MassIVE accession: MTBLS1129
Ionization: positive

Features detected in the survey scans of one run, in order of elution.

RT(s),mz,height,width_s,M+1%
434,534.303,2.8e3,3,-
434,253.655,2.6e3,4,-
434,808.589,4.6e3,3,-
434,530.362,2.5e3,4,-
435,508.376,1.1e4,3,27
435,733.401,2.8e3,3,46
435,82.013,2.5e3,2,-
435,564.261,3.4e3,9,36
435,374.300,3.1e3,8,-
435,478.328,3.0e3,21,-
435,510.394,6.3e3,4,-
435,111.090,3.0e3,5,-
436,501.085,2.8e3,3,48
436,628.531,2.6e3,3,-
436,445.120,3.9e3,3,37
436,341.302,5.9e3,12,-
436,282.281,2.8e3,4,-
437,548.296,8.5e3,12,29
437,385.165,2.8e3,4,-
437,335.151,9.2e3,4,20
437,421.269,7.7e3,42,-
437,301.201,4.4e3,4,-
437,412.777,2.5e3,57,-
437,243.210,2.4e3,4,-
438,273.152,2.7e3,3,-
438,560.415,2.7e3,2,-
438,577.517,2.6e3,4,-
438,340.393,5.2e3,3,-
438,751.414,4.1e3,3,-
438,124.958,2.9e3,2,-
439,492.343,8.9e3,4,-
439,626.396,2.6e3,18,-
439,261.127,6.2e3,3,-
439,450.299,5.6e3,4,-
439,229.139,5.6e3,65,-
439,263.237,6.5e3,4,-
439,705.587,3.7e3,22,-
439,478.328,3.2e3,20,-
439,526.426,2.5e3,7,33
440,263.234,6.8e3,5,-
